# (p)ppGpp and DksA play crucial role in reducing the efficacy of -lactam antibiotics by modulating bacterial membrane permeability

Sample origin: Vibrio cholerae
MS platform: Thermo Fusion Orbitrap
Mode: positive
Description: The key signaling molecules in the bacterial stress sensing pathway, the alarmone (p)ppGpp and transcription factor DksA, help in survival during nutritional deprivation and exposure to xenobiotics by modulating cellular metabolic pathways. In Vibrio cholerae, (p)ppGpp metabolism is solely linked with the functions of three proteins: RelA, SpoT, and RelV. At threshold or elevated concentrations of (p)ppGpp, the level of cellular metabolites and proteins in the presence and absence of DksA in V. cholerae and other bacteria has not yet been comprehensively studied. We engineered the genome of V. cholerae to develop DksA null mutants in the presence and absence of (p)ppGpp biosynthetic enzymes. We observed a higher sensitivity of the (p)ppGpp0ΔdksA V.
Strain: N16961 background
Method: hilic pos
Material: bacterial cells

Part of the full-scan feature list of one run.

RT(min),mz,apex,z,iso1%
2.49,313.038,1.8e4,-,-
2.49,601.035,1.7e4,-,-
2.49,395.400,1.5e4,-,-
2.49,174.973,1.1e4,-,-
2.49,116.071,1.0e4,-,-
2.49,562.789,1.0e4,-,-
2.49,618.445,9.6e3,-,-
2.49,175.618,8.8e3,-,-
2.49,456.602,7.9e3,-,-
2.49,320.288,7.5e3,-,-
2.49,98.060,7.4e3,-,-
2.49,436.254,7.3e3,-,-
2.49,100.076,6.2e3,-,-
2.52,181.028,5.7e4,-,-
2.52,170.092,5.4e4,-,-
2.52,306.869,3.8e4,-,-
2.52,442.932,3.2e4,-,-
2.52,676.965,3.1e4,-,-
2.52,460.903,3.0e4,-,-
2.52,458.906,2.7e4,-,-
2.52,322.867,2.6e4,-,-
2.52,444.929,2.5e4,-,-
2.52,380.826,2.5e4,-,-
2.52,119.035,2.3e4,-,-
2.52,642.866,2.3e4,-,-
2.52,218.943,1.8e4,-,-
2.52,416.921,1.7e4,-,-
2.52,274.081,1.6e4,-,-
2.52,500.104,1.4e4,-,-
2.52,644.864,1.3e4,-,-
2.52,528.691,1.0e4,-,-
2.52,337.314,1.0e4,-,-
2.52,522.597,8.2e3,-,-
2.52,656.691,7.7e3,-,-
2.52,548.660,7.0e3,-,-
2.52,146.081,7.0e3,-,-
2.54,175.999,8.9e4,-,-
2.54,346.348,7.8e4,1,19
2.54,430.898,5.7e4,-,-
2.54,258.170,1.7e4,-,-
2.54,640.869,1.7e4,-,-
2.54,324.864,1.7e4,-,-
2.54,660.991,1.5e4,-,-
2.54,188.092,1.4e4,-,-
2.54,203.223,1.1e4,-,-
2.54,318.191,9.1e3,-,-
2.54,603.032,6.9e3,-,-
2.57,137.143,6.3e4,-,-
2.57,174.980,5.6e4,-,-
2.57,137.139,5.6e4,-,-
2.57,137.131,4.9e4,-,-
2.57,136.951,4.5e4,-,-
2.57,175.029,4.2e4,-,-
2.60,331.125,6.9e4,-,-
2.60,674.967,3.4e4,1,26
2.60,312.044,3.1e4,-,-
2.60,166.951,2.9e4,-,-
2.60,398.797,2.7e4,-,-
2.60,216.232,2.5e4,-,-
2.60,394.921,2.4e4,-,-
2.60,158.013,1.8e4,-,-
2.60,658.994,1.8e4,-,-
2.60,114.066,1.7e4,-,-
2.60,110.035,1.6e4,-,-
2.60,504.831,1.3e4,-,-
2.60,592.794,1.2e4,-,-
2.60,514.986,1.1e4,-,-
2.60,488.857,1.1e4,-,-
2.60,497.598,1.1e4,-,-
2.60,297.240,8.8e3,-,-
2.60,236.915,8.1e3,-,-
2.63,404.143,9.2e4,-,-
2.63,140.002,6.3e4,-,-
2.63,432.895,4.8e4,-,-
2.63,307.019,4.2e4,-,-
2.63,332.255,3.9e4,-,-
2.63,470.579,3.3e4,-,-
2.63,330.728,3.2e4,-,-
2.63,333.946,3.2e4,-,-
2.63,348.092,2.6e4,-,-
2.63,396.799,2.2e4,-,-
2.63,227.103,2.2e4,-,-
2.63,266.088,2.1e4,-,-
2.63,466.585,1.9e4,-,-
2.63,434.893,1.5e4,-,-
2.63,282.222,1.5e4,-,-
2.63,204.028,1.5e4,-,-
2.63,488.550,1.5e4,-,-
2.63,396.919,1.4e4,-,-
2.63,564.787,1.3e4,-,-
2.63,184.145,1.2e4,-,-
2.63,400.794,1.1e4,-,-
2.63,532.685,1.1e4,-,-
2.63,678.962,1.1e4,-,-
2.63,199.169,1.1e4,-,-
2.63,578.763,1.1e4,-,-
2.63,608.768,1.0e4,-,-
2.63,169.037,9.6e3,-,-
2.63,215.845,6.9e3,-,-
2.66,358.963,7.8e4,-,-
2.66,332.218,6.7e4,1,26
2.66,311.146,4.9e4,-,-
2.66,272.186,4.0e4,-,-
2.66,327.094,3.2e4,-,-
2.66,320.989,3.1e4,-,-
2.66,382.823,3.0e4,-,-
2.66,342.989,3.0e4,-,-
2.66,427.088,2.7e4,-,-
2.66,506.828,2.1e4,-,-
2.66,580.760,2.1e4,-,-
2.66,378.947,1.3e4,-,-
2.66,477.951,1.1e4,-,-
2.66,305.014,1.0e4,-,-
2.66,366.849,9.1e3,-,-
2.66,181.083,7.4e3,-,-
2.66,502.244,7.1e3,-,-
2.69,468.582,3.0e4,-,-
2.69,164.057,2.2e4,-,-
2.69,364.982,1.8e4,-,-
2.69,174.160,1.2e4,-,-
2.69,75.100,1.1e4,-,-
2.69,654.693,1.0e4,-,-
2.69,490.854,9.3e3,-,-
2.69,170.854,8.5e3,-,-
2.72,304.242,4.3e4,-,-
2.72,304.362,3.1e4,-,-
2.72,306.725,2.5e4,-,-
2.72,303.891,2.4e4,-,-
2.72,582.758,1.7e4,-,-
2.72,303.975,1.6e4,-,-
2.72,508.825,1.4e4,-,-
2.72,452.880,1.3e4,-,-
2.72,403.255,1.3e4,-,-
2.72,405.146,1.3e4,-,-
2.72,306.264,1.3e4,-,-
2.72,91.054,1.1e4,-,-
2.72,381.217,1.1e4,-,-
2.72,617.196,9.2e3,-,-
2.75,212.237,7.5e4,-,-
2.75,450.102,6.0e4,-,-
2.75,303.988,5.6e4,-,-
2.75,269.102,5.3e4,-,-
2.75,91.055,4.1e4,-,-
2.75,326.148,4.0e4,-,-
2.75,314.342,2.2e4,-,-
2.75,338.261,1.7e4,-,-
2.75,102.034,9.0e3,-,-
2.75,123.092,6.6e3,-,-
2.78,304.349,7.6e4,1,22
2.78,304.612,5.4e4,-,-
2.78,412.146,4.5e4,-,-
2.78,434.128,3.4e4,-,-
2.78,305.369,2.2e4,-,-
2.78,76.200,1.6e4,-,-
2.78,304.431,1.4e4,-,-
2.81,246.206,5.9e4,-,-
2.81,723.680,1.2e4,-,-
2.81,269.063,8.9e3,-,-
2.81,184.144,7.2e3,-,-
2.84,427.950,6.2e4,-,-
2.84,665.076,5.9e4,-,-
2.84,543.204,5.8e4,-,-
2.84,409.978,5.6e4,-,-
2.84,318.202,5.2e4,-,-
2.84,499.885,5.0e4,-,-
2.84,501.882,4.7e4,-,-
2.84,144.066,4.1e4,-,-
2.84,483.911,3.5e4,-,-
2.84,649.102,3.5e4,-,-
2.84,411.976,2.9e4,-,-
2.84,452.971,2.6e4,-,-
2.84,573.817,2.3e4,-,-
2.84,559.840,2.1e4,-,-
2.84,503.880,1.9e4,-,-
2.84,649.747,1.7e4,-,-
2.84,577.812,1.6e4,-,-
2.84,633.773,1.4e4,-,-
2.84,436.997,1.1e4,-,-
2.84,356.158,1.0e4,-,-
2.84,98.060,6.9e3,-,-
2.84,267.172,6.2e3,-,-
2.87,290.284,4.9e4,-,-
2.87,168.066,4.4e4,-,-
2.87,320.145,3.2e4,-,-
2.87,575.815,3.1e4,-,-
2.87,485.908,2.9e4,-,-
2.87,566.150,2.4e4,-,-
2.87,557.843,1.6e4,-,-
2.87,246.097,1.3e4,-,-
2.87,651.744,1.3e4,-,-
2.87,526.904,1.3e4,-,-
2.87,284.053,1.2e4,-,-
2.87,528.193,1.1e4,-,-
2.87,126.055,1.0e4,-,-
2.87,460.269,9.2e3,-,-
2.87,429.948,8.8e3,-,-
2.87,310.311,8.1e3,-,-
2.90,328.223,3.4e4,1,17
2.90,709.703,7.9e3,-,-
2.90,127.123,7.2e3,-,-
2.90,276.254,7.0e3,-,-
2.93,166.072,8.5e4,-,-
2.93,387.151,3.6e4,-,-
2.93,346.310,3.1e4,-,-
2.93,253.093,3.0e4,-,-
2.93,275.075,2.9e4,-,-
2.93,205.047,2.8e4,-,-
2.93,189.073,2.2e4,-,-
2.93,392.218,1.9e4,-,-
2.93,412.321,1.4e4,-,-
2.93,819.711,1.3e4,-,-
2.93,817.714,9.9e3,-,-
2.93,347.736,8.7e3,-,-
2.93,365.707,8.3e3,-,-
2.93,271.806,8.2e3,-,-
2.93,798.781,7.9e3,-,-
2.93,359.983,5.8e3,-,-
2.96,364.136,3.1e4,-,-
2.96,276.268,2.4e4,-,-
2.96,143.118,1.7e4,-,-
2.96,486.553,1.6e4,-,-
2.96,316.309,1.4e4,-,-
2.96,361.712,1.2e4,-,-
2.96,474.268,1.1e4,-,-
2.96,345.739,8.4e3,-,-
2.96,220.902,8.3e3,-,-
2.96,775.855,7.0e3,-,-
2.99,304.187,7.2e4,1,15
2.99,389.239,4.2e4,-,-
2.99,231.170,3.8e4,-,-
3.02,230.922,8.4e4,-,-
3.02,302.284,5.4e4,1,25
3.02,274.176,5.1e4,-,-
3.02,364.187,3.7e4,-,-
3.02,399.260,3.4e4,-,-
3.02,429.271,2.1e4,-,-
3.02,238.993,1.6e4,-,-
3.02,342.143,1.5e4,-,-
3.02,373.245,1.0e4,-,-
3.02,404.830,6.4e3,-,-
3.02,139.070,6.0e3,-,-
3.05,203.139,9.6e4,-,-
3.05,189.123,6.3e4,-,-
3.05,487.287,6.2e4,-,-
3.05,254.967,6.1e4,-,-
3.05,328.127,5.9e4,-,-
3.05,320.182,5.7e4,-,-
3.05,150.113,5.5e4,-,-
3.05,446.261,5.0e4,-,-
3.05,331.198,4.9e4,-,-
3.05,330.202,4.8e4,-,-
3.05,460.277,4.5e4,-,-
3.05,336.071,4.1e4,-,-
3.05,302.150,3.6e4,-,-
3.05,272.295,3.5e4,-,-
3.05,425.276,3.2e4,-,-
3.05,317.182,3.2e4,-,-
3.05,416.250,3.1e4,-,-
3.05,443.286,2.5e4,-,-
3.05,294.145,2.4e4,-,-
3.05,375.224,2.4e4,-,-
3.05,490.265,2.2e4,-,-
3.05,346.223,2.1e4,-,-
3.05,456.282,2.0e4,-,-
3.05,397.184,1.9e4,-,-
3.05,312.132,1.8e4,-,-
3.05,457.248,1.6e4,-,-
3.05,385.245,1.4e4,-,-
3.05,366.083,1.2e4,-,-
3.05,415.255,1.0e4,-,-
3.05,221.138,7.4e3,-,-
3.08,348.326,7.0e4,1,25
3.08,396.126,6.6e4,-,-
3.08,361.208,6.4e4,-,-
3.08,307.065,5.7e4,-,-
3.08,298.115,5.6e4,-,-
3.08,361.139,5.5e4,-,-
3.08,345.021,5.3e4,-,-
3.08,394.197,4.0e4,-,-
3.08,224.091,3.8e4,-,-
3.08,318.279,3.4e4,-,-
3.08,347.193,3.2e4,-,-
3.08,316.187,2.8e4,-,-
3.08,328.899,2.4e4,-,-
3.08,459.281,2.1e4,-,-
3.08,205.118,2.0e4,-,-
3.08,338.148,2.0e4,-,-
3.08,385.343,1.2e4,-,-
3.08,610.184,1.2e4,-,-
3.08,356.352,1.0e4,-,-
3.08,818.359,9.9e3,-,-
3.08,556.275,9.1e3,-,-
3.08,236.157,6.6e3,-,-
3.11,242.284,6.8e4,1,19
3.11,306.166,3.0e4,-,-
3.11,362.993,2.9e4,-,-
3.11,402.235,2.6e4,-,-
3.11,102.128,2.5e4,-,-
3.11,95.024,2.1e4,-,-
3.11,127.073,1.8e4,-,-
3.11,446.239,1.8e4,-,-
3.11,309.227,1.1e4,-,-
3.11,297.217,1.1e4,-,-
3.11,330.897,1.0e4,-,-
3.11,312.925,9.8e3,-,-
3.11,370.136,8.6e3,-,-
3.11,355.918,7.6e3,-,-
3.11,409.158,7.3e3,-,-
3.14,377.146,9.2e4,1,21
3.14,291.228,7.8e4,-,-
3.14,214.253,6.4e4,-,-
3.14,259.104,5.8e4,-,-
3.14,227.043,5.4e4,-,-
3.14,189.087,3.9e4,-,-
3.14,334.176,3.5e4,-,-
3.14,113.048,3.4e4,-,-
3.14,415.102,2.4e4,-,-
3.14,82.053,2.3e4,-,-
3.14,171.028,2.0e4,-,-
3.14,261.050,1.6e4,-,-
3.14,663.454,1.5e4,1,51
3.14,174.128,1.4e4,-,-
3.14,165.113,1.3e4,-,-
3.14,413.217,1.0e4,-,-
3.14,94.930,1.0e4,-,-
3.14,738.528,9.6e3,-,-
3.14,298.097,6.8e3,-,-
3.14,452.277,6.7e3,-,-
3.16,484.254,5.4e4,-,-
3.16,300.326,5.4e4,-,-
3.16,114.894,5.4e4,-,-
3.16,260.761,5.2e4,-,-
3.16,167.082,4.4e4,-,-
3.16,139.915,4.3e4,-,-
3.16,228.232,4.3e4,-,-
3.16,360.213,2.4e4,-,-
3.16,303.166,2.1e4,-,-
3.16,187.962,2.1e4,-,-
3.16,363.710,1.9e4,-,-
3.16,252.189,1.7e4,-,-
3.16,320.288,1.4e4,-,-
3.16,796.785,1.3e4,-,-
3.16,819.710,1.3e4,-,-
3.16,361.712,1.2e4,-,-
3.16,284.295,1.2e4,-,-
3.16,266.054,1.2e4,-,-
3.16,430.244,1.1e4,-,-
3.16,502.244,1.1e4,-,-
3.16,775.855,1.1e4,-,-
3.16,81.045,1.1e4,-,-
3.16,777.853,1.1e4,-,-
3.16,794.788,1.1e4,-,-
3.16,245.076,9.9e3,-,-
3.16,194.067,9.7e3,-,-
3.16,115.075,9.6e3,-,-
3.16,815.716,9.5e3,-,-
3.16,171.988,7.9e3,-,-
3.16,141.913,7.3e3,-,-
3.16,86.060,7.2e3,-,-
3.16,685.203,7.0e3,-,-
3.16,159.113,6.9e3,-,-
3.16,226.180,6.7e3,-,-
3.19,246.243,8.2e4,-,-
3.19,162.076,8.2e4,-,-
3.19,339.141,5.8e4,-,-
3.19,262.758,5.3e4,-,-
3.19,134.033,5.1e4,-,-
3.19,336.691,4.7e4,-,-
3.19,182.190,3.2e4,-,-
3.19,287.780,3.2e4,-,-
3.19,325.321,3.1e4,-,-
3.19,334.693,3.0e4,-,-
3.19,213.847,2.9e4,-,-
3.19,264.755,2.8e4,-,-
3.19,394.649,2.6e4,-,-
3.19,244.787,2.5e4,-,-
3.19,144.066,2.5e4,-,-
3.19,186.828,2.4e4,-,-
3.19,468.582,2.1e4,-,-
3.19,256.264,1.9e4,-,-
3.19,289.777,1.8e4,-,-
3.19,396.646,1.8e4,-,-
3.19,318.300,1.7e4,-,-
3.19,322.714,1.5e4,-,-
3.19,271.806,1.5e4,-,-
3.19,838.643,1.3e4,-,-
3.19,286.238,1.2e4,-,-
3.19,345.738,1.1e4,-,-
3.19,347.736,1.1e4,-,-
3.19,437.642,1.1e4,-,-
3.19,255.243,1.0e4,-,-
3.19,170.854,9.6e3,-,-
3.19,248.781,9.4e3,-,-
3.19,840.640,9.3e3,-,-
3.19,392.652,9.2e3,-,-
3.19,275.099,7.8e3,-,-
3.19,414.618,7.8e3,-,-
3.19,218.154,7.3e3,-,-
3.19,273.803,7.2e3,-,-
3.22,130.159,8.5e4,-,-
